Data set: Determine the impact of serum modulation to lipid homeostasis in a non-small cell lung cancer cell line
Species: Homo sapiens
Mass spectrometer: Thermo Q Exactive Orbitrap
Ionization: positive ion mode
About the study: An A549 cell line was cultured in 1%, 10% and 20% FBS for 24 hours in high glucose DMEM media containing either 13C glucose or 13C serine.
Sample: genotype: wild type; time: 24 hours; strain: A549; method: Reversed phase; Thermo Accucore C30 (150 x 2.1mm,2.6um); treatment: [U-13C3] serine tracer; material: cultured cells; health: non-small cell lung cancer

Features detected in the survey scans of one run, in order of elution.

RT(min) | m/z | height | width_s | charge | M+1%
20.04 | 821.733 | 1.4e5 | 11 | - | -
20.04 | 602.587 | 1.2e5 | 5 | - | -
20.04 | 538.146 | 1.1e5 | 41 | - | -
20.05 | 844.722 | 5.7e5 | 10 | 1 | 54
20.05 | 836.165 | 2.1e5 | 7 | - | -
20.05 | 630.331 | 1.7e5 | 95 | - | -
20.05 | 443.341 | 1.1e5 | 36 | - | -
20.07 | 836.240 | 2.2e5 | 4 | - | -
20.07 | 580.585 | 1.7e5 | 6 | - | -
20.07 | 826.176 | 1.4e5 | 6 | - | -
20.07 | 920.646 | 1.3e5 | 13 | - | -
20.07 | 876.684 | 1.0e5 | 5 | - | -
20.07 | 851.252 | 1.0e5 | 44 | - | -
20.07 | 287.200 | 9.4e4 | 41 | - | -
20.08 | 664.590 | 5.2e5 | 6 | 1 | 53
20.08 | 702.547 | 2.1e5 | 7 | 1 | 55
20.08 | 629.553 | 1.5e5 | 14 | - | -
20.08 | 621.601 | 1.3e5 | 12 | - | -
20.08 | 332.320 | 1.2e5 | 5 | - | -
20.08 | 394.336 | 9.7e4 | 3 | - | -
20.08 | 240.232 | 9.6e4 | 254 | - | -
20.09 | 800.617 | 6.9e5 | 13 | 1 | 53
20.09 | 808.667 | 2.1e5 | 4 | - | -
20.09 | 738.622 | 1.2e5 | 6 | - | -
20.10 | 579.581 | 4.0e5 | 7 | - | -
20.10 | 680.612 | 1.4e5 | 5 | - | -
20.10 | 419.352 | 1.4e5 | 5 | - | -
20.10 | 594.581 | 1.3e5 | 9 | - | -
20.10 | 1336.411 | 9.8e4 | 3 | - | -
20.11 | 851.671 | 6.3e5 | 12 | - | -
20.11 | 645.273 | 9.7e4 | 5 | - | -
20.12 | 864.646 | 4.3e5 | 14 | 1 | 55
20.12 | 851.638 | 3.9e5 | 13 | - | -
20.12 | 600.556 | 2.9e5 | 8 | - | -
20.12 | 894.629 | 1.6e5 | 18 | - | -
20.12 | 1337.410 | 1.4e5 | 5 | 1 | 122
20.12 | 791.594 | 1.2e5 | 42 | - | -
20.13 | 475.414 | 2.3e5 | 6 | - | -
20.13 | 712.609 | 1.6e5 | 36 | - | -
20.13 | 553.459 | 1.4e5 | 5 | - | -
20.13 | 778.229 | 9.6e4 | 10 | - | -
20.14 | 784.667 | 8.3e5 | 6 | 1 | 59
20.14 | 852.639 | 5.4e5 | 8 | 1 | 51
20.14 | 668.595 | 4.1e5 | 6 | 1 | 51
20.14 | 628.602 | 4.0e5 | 6 | 1 | 58
20.14 | 918.693 | 3.5e5 | 20 | 1 | 67
20.14 | 796.583 | 2.3e5 | 9 | 1 | 40
20.14 | 806.649 | 2.2e5 | 6 | 1 | 68
20.14 | 763.414 | 1.0e5 | 15 | - | -
20.14 | 319.284 | 9.8e4 | 234 | - | -
20.15 | 850.633 | 4.1e5 | 7 | - | -
20.15 | 839.634 | 3.5e5 | 15 | - | -
20.15 | 777.610 | 1.9e5 | 9 | - | -
20.15 | 823.660 | 1.1e5 | 6 | - | -
20.15 | 605.512 | 1.1e5 | 7 | - | -
20.15 | 740.641 | 1.1e5 | 2 | - | -
20.15 | 601.560 | 1.0e5 | 5 | - | -
20.15 | 1008.308 | 9.9e4 | 3 | 1 | 76
20.16 | 819.655 | 2.8e5 | 5 | - | -
20.16 | 1352.348 | 2.3e5 | 8 | 1 | 119
20.16 | 766.654 | 1.3e5 | 8 | - | -
20.16 | 861.680 | 1.3e5 | 8 | - | -
20.16 | 1032.288 | 1.0e5 | 3 | - | -
20.17 | 965.253 | 1.0e5 | 3 | - | -
20.17 | 793.640 | 9.3e4 | 9 | - | -
20.18 | 782.606 | 7.7e5 | 7 | 1 | 51
20.18 | 852.672 | 1.9e5 | 12 | - | -
20.18 | 891.667 | 1.0e5 | 8 | - | -
20.18 | 590.229 | 9.9e4 | 54 | - | -
20.19 | 838.630 | 6.3e5 | 17 | - | -
20.19 | 505.509 | 5.6e5 | 34 | 1 | 41
20.19 | 808.585 | 1.3e5 | 12 | - | -
20.19 | 494.529 | 1.3e5 | 6 | - | -
20.19 | 808.624 | 1.2e5 | 14 | - | -
20.19 | 804.586 | 1.1e5 | 3 | - | -
20.19 | 322.185 | 9.2e4 | 50 | - | -
20.20 | 814.636 | 3.6e5 | 10 | - | -
20.20 | 563.534 | 1.6e5 | 80 | - | -
20.21 | 817.676 | 2.7e5 | 5 | 1 | 84
20.21 | 870.685 | 2.3e5 | 23 | - | -
20.21 | 484.472 | 1.8e5 | 12 | - | -
20.21 | 843.244 | 1.6e5 | 5 | - | -
20.21 | 780.780 | 1.4e5 | 10 | 1 | 51
20.21 | 867.610 | 1.2e5 | 10 | - | -
20.21 | 482.447 | 1.2e5 | 92 | - | -
20.22 | 819.684 | 3.1e5 | 9 | 1 | 43
20.22 | 826.659 | 1.4e5 | 16 | - | -
20.22 | 467.446 | 1.1e5 | 15 | - | -
20.22 | 783.573 | 1.1e5 | 17 | - | -
20.23 | 841.745 | 2.0e5 | 5 | 2 | 117
20.23 | 841.245 | 1.2e5 | 4 | - | -
20.23 | 685.435 | 1.0e5 | 34 | - | -
20.24 | 726.624 | 1.6e5 | 13 | - | -
20.24 | 762.635 | 1.1e5 | 25 | - | -
20.25 | 620.598 | 3.0e5 | 5 | 1 | 49
20.25 | 602.588 | 1.3e5 | 6 | - | -
20.25 | 642.580 | 1.0e5 | 3 | - | -
20.26 | 824.617 | 4.8e5 | 6 | 1 | 57
20.26 | 669.543 | 1.3e5 | 6 | - | -
20.26 | 664.587 | 3.3e5 | 6 | - | -
20.26 | 489.478 | 1.8e5 | 31 | - | -
20.26 | 802.632 | 1.8e5 | 9 | - | -
20.26 | 794.643 | 1.3e5 | 14 | - | -
20.26 | 727.628 | 9.9e4 | 10 | - | -
20.27 | 690.603 | 1.7e5 | 6 | 1 | 45
20.28 | 659.634 | 2.6e5 | 5 | 1 | 38
20.28 | 652.587 | 1.8e5 | 7 | 1 | 43
20.28 | 614.576 | 1.8e5 | 5 | - | -
20.28 | 810.683 | 1.5e5 | 6 | - | -
20.28 | 591.535 | 1.2e5 | 8 | - | -
20.28 | 1293.384 | 1.2e5 | 3 | - | -
20.29 | 652.533 | 6.7e5 | 5 | 1 | 38
20.29 | 600.557 | 4.5e5 | 6 | 1 | 37
20.29 | 1250.126 | 2.4e5 | 4 | 1 | 77
20.29 | 796.666 | 1.8e5 | 6 | 1 | 50
20.29 | 605.512 | 1.7e5 | 6 | 1 | 40
20.29 | 635.553 | 1.7e5 | 5 | - | -
20.29 | 630.332 | 1.4e5 | 24 | - | -
20.29 | 498.470 | 1.4e5 | 103 | - | -
20.29 | 1042.281 | 1.1e5 | 4 | - | -
20.29 | 708.511 | 9.4e4 | 43 | - | -
20.30 | 630.597 | 4.0e5 | 6 | - | -
20.31 | 626.572 | 5.5e5 | 8 | 1 | 41
20.31 | 565.520 | 9.7e4 | 5 | - | -
20.32 | 894.695 | 4.5e5 | 25 | 1 | 53
20.32 | 990.745 | 1.7e5 | 6 | 1 | 83
20.33 | 628.551 | 3.6e5 | 9 | - | -
20.33 | 776.787 | 9.8e4 | 8 | - | -
20.33 | 742.619 | 9.5e4 | 8 | - | -
20.35 | 839.688 | 2.0e5 | 7 | - | -
20.36 | 920.311 | 2.2e5 | 6 | 1 | 81
20.37 | 634.613 | 2.6e5 | 11 | 1 | 51
20.37 | 664.624 | 1.1e5 | 5 | 1 | 52
20.37 | 767.659 | 9.5e4 | 8 | - | -
20.38 | 819.714 | 3.1e5 | 11 | - | -
20.39 | 656.596 | 1.2e5 | 5 | - | -
20.39 | 616.603 | 1.1e5 | 7 | 1 | 52
20.40 | 740.641 | 4.3e5 | 11 | 1 | 53
20.40 | 736.755 | 2.4e5 | 8 | 1 | 50
20.43 | 878.756 | 3.4e5 | 5 | 2 | 112
20.43 | 310.310 | 1.7e5 | 8 | - | -
20.43 | 792.672 | 1.0e5 | 7 | - | -
20.44 | 360.323 | 2.3e5 | 35 | - | -
20.44 | 766.656 | 1.8e5 | 10 | - | -
20.44 | 878.254 | 1.8e5 | 6 | - | -
20.44 | 384.193 | 9.2e4 | 23 | - | -
20.45 | 615.580 | 5.1e5 | 6 | 1 | 40
20.45 | 638.656 | 1.4e5 | 7 | 1 | 39
20.45 | 849.682 | 1.2e5 | 12 | - | -
20.45 | 716.618 | 1.1e5 | 5 | - | -
20.45 | 690.604 | 1.1e5 | 5 | - | -
20.45 | 1096.321 | 1.0e5 | 3 | - | -
20.45 | 640.614 | 9.1e4 | 4 | - | -
20.46 | 830.710 | 4.0e5 | 9 | 1 | 30
20.46 | 841.714 | 9.8e4 | 8 | - | -
20.47 | 558.489 | 3.5e5 | 8 | 1 | 40
20.47 | 369.352 | 3.1e5 | 8 | 1 | 27
20.47 | 831.667 | 1.1e5 | 12 | - | -
20.47 | 563.446 | 1.0e5 | 7 | - | -
20.48 | 811.667 | 2.3e5 | 10 | 1 | 58
20.48 | 798.682 | 2.1e5 | 7 | 1 | 53
20.48 | 638.609 | 1.2e5 | 11 | - | -
20.48 | 477.464 | 1.2e5 | 60 | - | -
20.49 | 784.622 | 1.1e5 | 13 | - | -
20.50 | 283.070 | 2.6e5 | 25 | - | -
20.50 | 689.717 | 1.2e5 | 6 | - | -
20.50 | 664.588 | 1.1e5 | 6 | - | -
20.50 | 329.157 | 9.3e4 | 160 | - | -
20.51 | 706.744 | 3.4e5 | 8 | 1 | 44
20.51 | 646.576 | 1.1e5 | 8 | - | -
20.51 | 820.662 | 1.1e5 | 11 | - | -
20.52 | 758.606 | 5.1e5 | 10 | 1 | 50
20.52 | 854.709 | 1.2e5 | 6 | 1 | 58
20.52 | 547.520 | 1.0e5 | 25 | - | -
20.54 | 852.640 | 1.1e5 | 5 | - | -
20.58 | 855.685 | 1.4e5 | 8 | - | -
20.60 | 856.679 | 3.3e5 | 15 | 1 | 58
20.60 | 823.667 | 3.1e5 | 13 | 1 | 51
20.60 | 634.614 | 1.3e5 | 6 | - | -
20.61 | 784.666 | 5.3e5 | 9 | 1 | 46
20.61 | 603.533 | 3.8e5 | 5 | 1 | 41
20.61 | 917.763 | 3.3e5 | 5 | 1 | 31
20.61 | 671.559 | 3.0e5 | 6 | 1 | 45
20.61 | 646.613 | 2.1e5 | 6 | 1 | 53
20.61 | 686.605 | 1.7e5 | 5 | 1 | 51
20.61 | 827.672 | 1.0e5 | 29 | - | -
20.62 | 581.551 | 5.5e5 | 5 | 1 | 30
20.62 | 664.624 | 4.8e5 | 6 | 1 | 47
20.62 | 915.264 | 2.5e5 | 5 | 2 | 176
20.62 | 808.621 | 2.1e5 | 6 | 1 | 42
20.62 | 367.320 | 1.7e5 | 6 | - | -
20.62 | 563.542 | 1.1e5 | 4 | - | -
20.63 | 598.577 | 3.9e5 | 7 | 1 | 41
20.64 | 917.265 | 3.9e5 | 6 | 1 | 43
20.64 | 661.517 | 2.6e5 | 6 | 1 | 43
20.64 | 726.624 | 9.4e4 | 13 | - | -
20.64 | 908.632 | 9.4e4 | 5 | 1 | 73
20.65 | 577.516 | 6.7e5 | 5 | 1 | 36
20.65 | 572.560 | 4.4e5 | 5 | 1 | 40
20.65 | 1216.063 | 1.2e5 | 3 | 1 | 103
